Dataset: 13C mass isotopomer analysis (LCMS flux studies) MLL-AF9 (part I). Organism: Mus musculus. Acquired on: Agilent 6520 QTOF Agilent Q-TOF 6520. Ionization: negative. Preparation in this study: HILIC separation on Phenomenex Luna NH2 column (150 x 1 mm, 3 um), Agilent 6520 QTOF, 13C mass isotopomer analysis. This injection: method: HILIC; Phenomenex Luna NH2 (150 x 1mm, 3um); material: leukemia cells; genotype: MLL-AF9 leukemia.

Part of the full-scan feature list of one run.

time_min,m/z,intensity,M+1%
1.98,564.343,4.0e4,37
1.98,715.608,3.7e4,46
1.98,491.356,1.0e4,33
2.00,426.358,2.0e5,28
2.00,336.326,1.8e4,23
2.00,366.334,1.3e4,35
2.00,704.612,8.8e3,-
2.01,680.571,4.1e4,54
2.01,782.650,9.4e3,50
2.01,844.646,6.7e3,63
2.03,402.313,1.6e5,-
2.03,551.343,1.1e4,45
2.03,849.663,9.7e3,48
2.03,311.295,9.1e3,-
2.05,445.352,9.9e4,26
2.05,818.628,2.3e4,53
2.05,846.658,1.6e4,60
2.06,403.310,1.0e5,-
2.06,404.311,7.1e4,28
2.06,653.535,1.4e4,-
2.06,654.549,7.5e3,-
2.06,627.532,6.5e3,47
2.08,603.475,9.8e3,44
2.08,703.567,8.5e3,-
2.08,646.612,7.4e3,48
2.10,687.404,7.4e3,49
2.10,134.894,7.1e3,-
2.10,708.642,6.7e3,-
2.11,393.276,3.6e6,23
2.11,631.503,2.4e4,-
2.11,633.513,7.0e3,-
2.13,629.492,3.5e4,-
2.13,632.522,1.0e4,-
2.13,372.302,1.0e4,34
2.15,421.308,1.1e5,25
2.15,706.633,1.6e4,54
2.18,611.361,1.9e4,51
2.18,435.323,9.7e3,25
2.18,664.578,7.3e3,-
2.20,491.344,2.4e4,-
2.20,663.537,1.2e4,-
2.20,687.597,1.1e4,69
2.21,682.591,1.6e5,47
2.21,527.316,2.1e4,39
2.21,632.539,8.7e3,-
2.21,661.589,7.6e3,-
2.23,587.321,1.7e4,50
2.23,737.339,6.4e3,59
2.25,658.583,4.7e4,46
2.25,655.508,3.1e4,-
2.25,657.549,2.7e4,-
2.25,459.365,6.7e3,38
2.26,449.340,1.0e5,26
2.26,677.549,5.9e4,52
2.26,656.571,5.2e4,-
2.26,955.974,3.1e4,21
2.26,635.208,1.8e4,45
2.26,996.013,1.8e4,21
2.26,641.572,1.3e4,56
2.26,233.153,1.2e4,14
2.26,119.036,9.6e3,-
2.26,666.595,9.0e3,51
2.26,395.093,7.9e3,-
2.28,441.132,2.2e5,32
2.28,405.155,1.2e5,31
2.28,473.383,3.1e4,30
2.28,425.303,2.9e4,-
2.28,285.098,2.9e4,24
2.28,599.231,2.0e4,45
2.28,467.312,2.0e4,27
2.28,701.592,2.0e4,59
2.28,321.074,1.8e4,25
2.28,501.098,1.2e4,40
2.28,479.173,1.0e4,41
2.28,453.331,9.7e3,-
2.28,359.116,9.4e3,32
2.28,515.150,9.2e3,34
2.28,451.162,7.1e3,-
2.30,519.110,3.3e4,40
2.30,271.100,2.5e4,-
2.30,525.143,1.4e4,40
2.30,271.153,1.0e4,-
2.30,465.294,1.0e4,-
2.30,724.483,7.7e3,78
2.31,528.287,3.2e4,29
2.31,235.180,3.0e4,-
2.31,236.179,6.4e3,-
2.33,554.346,5.4e5,28
2.33,530.301,3.4e5,26
2.33,580.361,1.1e5,30
2.33,480.309,1.0e5,26
2.33,566.381,4.2e4,33
2.33,552.330,4.0e4,31
2.33,557.323,2.7e4,-
2.33,526.316,2.4e4,-
2.33,506.324,2.2e4,31
2.33,255.232,2.1e4,18
2.33,1025.636,1.7e4,52
2.33,502.270,1.4e4,32
2.33,492.345,1.1e4,34
2.33,478.294,9.4e3,33
2.33,579.347,8.2e3,-
2.33,1051.654,7.9e3,58
2.33,1049.675,6.9e3,62
2.33,504.288,6.6e3,-
2.35,582.376,1.8e5,31
2.35,540.365,1.4e5,28
2.35,388.154,1.0e5,27
2.35,508.339,3.7e4,25
2.35,542.342,3.3e4,30
2.35,1053.664,1.3e4,55
2.36,558.330,1.3e5,29
2.36,516.321,9.9e4,26
2.36,466.328,3.8e4,-
2.36,1011.655,9.1e3,53
2.36,1039.681,6.4e3,54
2.38,568.393,1.8e4,32
2.40,544.348,2.6e4,28
2.40,332.057,1.1e4,-
2.41,782.510,1.2e4,47
2.41,806.551,7.0e3,48
2.43,277.059,2.1e4,14
2.43,390.168,1.5e4,30
2.43,808.530,8.2e3,-
2.46,421.225,4.9e4,23
2.46,653.301,1.4e4,37
2.48,351.220,7.9e3,21
2.50,307.194,1.6e4,17
2.50,337.205,1.1e4,17
2.50,321.209,7.9e3,20
2.50,381.231,7.2e3,19
2.51,111.019,1.5e4,12
2.53,248.972,4.8e4,-
2.53,293.178,4.5e4,15
2.55,421.307,2.4e4,26
2.55,309.173,7.8e3,-
2.56,865.502,7.1e4,58
2.56,279.161,1.1e4,-
2.58,465.302,4.7e4,31
2.58,770.479,6.8e3,56
2.60,445.352,1.6e4,30
2.61,265.146,8.2e4,15
2.61,339.198,7.1e4,21
2.63,841.501,1.5e4,59
2.65,325.183,1.1e5,20
2.66,791.486,6.4e4,48
2.66,251.131,9.9e3,-
2.66,569.252,7.1e3,33
2.68,429.078,2.5e4,29
2.68,843.517,2.2e4,50
2.68,810.538,9.9e3,57
2.68,183.011,7.2e3,16
2.70,311.167,9.8e4,20
2.70,817.501,6.2e4,50
2.70,729.471,1.3e4,42
2.70,524.277,1.2e4,34
2.70,710.453,6.6e3,39
2.70,302.065,6.5e3,-
2.71,555.237,9.7e3,31
2.73,500.277,4.8e4,27
2.73,767.486,1.0e4,52
2.75,279.038,1.3e5,11
2.75,297.152,2.9e4,21
2.76,243.061,5.9e4,12
2.76,460.282,1.3e4,31
2.76,488.313,6.6e3,39
2.78,462.297,1.1e5,25
2.78,717.470,2.8e4,40
2.78,476.277,2.6e4,27
2.80,494.242,1.1e4,30
2.81,436.282,4.4e5,22
2.81,478.292,9.9e4,25
2.81,743.486,3.5e4,43
2.81,873.573,9.4e3,51
2.81,915.585,6.4e3,54
2.83,889.568,9.8e3,41
2.83,196.036,7.2e3,-
2.85,769.501,3.3e4,50
2.85,917.600,2.3e4,47
2.86,480.309,5.3e5,25
2.86,452.277,2.1e5,22
2.86,464.313,1.3e5,26
2.86,961.626,1.5e4,49
2.86,933.595,1.3e4,50
2.86,355.284,1.1e4,26
2.86,209.084,1.1e4,10
2.88,450.270,1.8e4,-
2.88,945.631,7.2e3,53
2.90,793.502,4.7e4,51
2.90,538.266,1.4e4,27
2.91,819.518,1.5e5,50
2.91,438.296,6.2e4,24
2.93,327.233,2.1e4,26
2.93,329.260,1.3e4,24
2.93,760.515,9.5e3,50
2.95,466.326,2.2e4,-
2.98,325.276,1.2e4,23
3.00,307.263,3.0e4,24
3.00,736.472,1.5e4,51
3.01,303.232,9.7e4,21
3.01,309.278,2.4e4,23
3.03,795.516,2.7e4,51
3.03,305.246,1.6e4,24
3.03,299.258,1.5e4,21
3.03,207.138,8.6e3,-
3.05,363.325,3.1e4,29
3.05,399.308,1.0e4,36
3.05,337.309,8.8e3,27
3.06,283.264,1.2e6,19
3.06,281.248,3.5e5,19
3.06,373.295,4.6e4,23
3.06,311.294,1.7e4,22
3.06,379.251,1.2e4,28
3.06,822.536,8.2e3,-
3.06,689.427,7.9e3,54
3.08,279.232,9.9e4,19
3.08,720.489,1.6e4,-
3.08,495.348,1.0e4,-
3.10,745.502,1.2e5,45
3.10,383.351,7.9e3,30
3.11,269.247,1.5e4,-
3.13,255.232,8.7e5,17
3.13,351.220,9.7e3,29
3.15,467.319,1.1e4,41
3.18,253.216,7.5e4,18
3.18,241.216,1.4e4,-
3.20,401.319,7.0e3,-
3.21,771.517,9.2e4,46
3.21,511.302,2.3e4,28
3.21,555.272,8.4e3,34
3.23,365.341,3.7e4,29
3.23,797.532,2.9e4,51
3.25,227.200,5.7e4,17
3.25,509.287,3.5e4,29
3.30,339.325,1.1e4,27
3.31,451.336,1.2e4,-
3.33,483.271,3.8e4,26
3.33,996.010,2.0e4,23
3.33,256.058,1.2e4,-
3.33,507.271,1.1e4,29
3.33,243.159,6.9e3,-
3.36,278.053,1.1e4,-
3.38,473.383,1.5e4,33
3.38,750.484,1.1e4,52
3.38,481.258,8.4e3,30
3.41,449.338,3.3e4,30
3.41,242.077,1.2e4,-
3.43,199.169,7.2e3,-
3.50,823.546,6.8e3,54
3.53,759.540,6.6e3,-
3.60,712.469,2.6e4,42
3.61,736.513,1.6e4,51
3.63,719.486,3.7e4,45
3.63,693.470,1.3e4,46
3.63,714.477,1.2e4,34
3.73,130.087,2.6e5,7
3.73,762.528,2.6e4,47
3.75,738.486,5.0e4,-
3.75,740.485,2.0e4,40
3.75,721.500,1.6e4,40
3.76,749.524,7.7e3,-
3.76,171.138,7.3e3,-
3.81,739.489,2.1e4,-
3.83,773.534,1.1e5,46
3.91,764.503,4.8e4,44
3.93,788.541,2.4e4,52
3.96,766.501,1.9e4,42
3.96,367.356,1.1e4,28
3.98,814.539,8.4e3,54
4.03,790.519,1.3e4,-
4.06,157.122,3.1e4,-
4.08,289.099,1.4e4,-
4.10,192.048,5.8e4,14
4.10,333.090,4.8e4,21
4.10,791.520,6.4e3,-
4.13,235.180,6.6e3,-
4.15,143.106,6.8e3,15
4.26,465.164,3.6e4,-
4.31,285.097,1.3e4,29
4.36,405.154,7.1e4,33
4.38,271.100,9.0e3,26
4.40,479.173,6.9e3,-
4.41,407.155,9.1e3,-
4.45,466.165,1.3e4,-
4.46,164.070,6.3e4,-
4.46,599.231,1.9e4,50
4.51,116.071,2.3e4,-
4.51,525.142,1.2e4,-
4.51,165.073,6.9e3,-
4.65,491.339,1.0e4,41
4.76,148.043,1.2e4,-
4.78,619.288,1.4e4,35
4.80,203.082,1.8e4,-
4.86,599.317,4.2e4,30
4.86,597.303,1.8e4,30
4.88,883.534,3.1e4,53
4.93,595.287,6.6e3,33
4.95,816.534,7.2e3,-
4.96,857.518,3.7e4,51
5.05,571.288,1.8e4,31
5.06,808.506,1.3e4,-
5.08,179.055,1.3e4,-
5.11,833.518,4.2e4,48
5.11,169.006,9.0e3,10
5.13,747.518,7.8e4,45
5.13,807.502,2.8e4,-
5.13,125.017,2.3e4,8
5.13,859.532,1.8e4,-
5.15,228.080,1.2e4,14
5.16,264.057,6.9e3,-
5.18,860.536,8.1e3,-
5.21,749.525,1.0e4,-
5.23,208.064,8.8e3,15
5.28,477.370,8.2e3,31
5.30,135.030,1.2e5,-
5.30,215.032,8.9e3,-
5.31,843.541,7.5e3,-
5.31,869.554,6.8e3,-
5.36,737.536,7.4e4,40
5.36,734.533,4.3e4,47
5.36,761.580,3.3e4,50
5.36,136.032,8.7e3,-
5.36,687.542,8.6e3,-
5.45,546.464,9.0e3,-
5.46,739.541,3.8e4,-
5.50,763.590,1.2e4,-
5.51,114.055,6.8e4,-
5.60,741.525,1.3e4,-
5.73,740.517,2.6e4,-
5.75,765.553,6.7e3,-
5.88,764.553,1.5e4,-
5.90,742.518,1.0e4,-
6.03,766.516,7.0e4,-
6.03,768.515,3.0e4,-
6.08,767.519,3.0e4,-
6.08,769.517,1.1e4,-
6.23,268.075,2.1e4,-
6.23,840.563,1.1e4,-
6.23,716.520,7.2e3,-
6.25,303.049,1.8e4,-
6.26,135.030,1.8e4,-
6.26,305.047,6.5e3,-
6.28,790.560,5.8e4,-
6.33,267.072,1.7e5,-
6.38,791.563,2.8e4,-
6.41,130.050,4.7e4,-
6.46,190.053,7.8e3,-
6.50,175.042,9.7e3,-
6.60,166.017,7.4e3,12
6.61,406.157,8.9e3,-
6.70,180.065,2.8e4,-
6.70,392.088,9.5e3,19
6.71,816.573,5.8e4,48
6.73,855.554,1.4e4,50
6.90,316.116,1.4e4,-
6.96,842.587,1.1e4,-
7.08,271.003,2.7e4,8
7.08,499.050,2.6e4,15
7.08,749.080,7.7e3,-
7.10,881.569,3.5e4,49
7.10,249.020,3.2e4,-
7.10,631.138,9.9e3,21
7.10,521.032,8.2e3,17
7.10,624.064,6.9e3,22
7.13,381.109,4.3e4,15
7.15,124.007,7.5e5,3
7.18,907.583,9.0e3,-
7.23,736.549,4.1e4,46
7.38,792.534,5.9e4,49
7.40,909.553,9.7e3,56
7.43,242.079,3.1e4,10
7.45,292.071,2.7e4,11
7.45,983.568,8.8e3,-
7.45,933.554,6.5e3,50
7.46,818.555,2.4e4,60
7.70,300.038,7.2e4,10
7.70,118.050,1.6e4,-
7.76,782.504,6.8e3,-
7.85,186.044,1.3e4,-
7.86,803.579,6.4e3,-
7.88,187.041,5.5e4,8
7.91,754.534,8.0e3,-
7.96,221.011,9.9e3,13
7.98,802.576,1.4e4,-
7.98,626.535,1.3e4,-
8.01,596.524,1.2e4,41
8.03,826.594,6.8e3,52
8.05,752.537,1.6e4,46
8.10,776.571,1.1e4,46
8.21,575.481,4.3e4,-
8.21,828.583,7.2e3,-
8.23,572.481,3.4e5,37
8.30,574.479,1.3e5,-
8.45,524.297,6.2e4,28
8.45,775.548,7.6e3,-
8.58,203.019,1.3e4,11
8.63,145.061,5.6e5,6
8.63,127.050,5.1e4,-
8.66,739.514,6.4e3,-
8.71,780.548,8.5e3,-
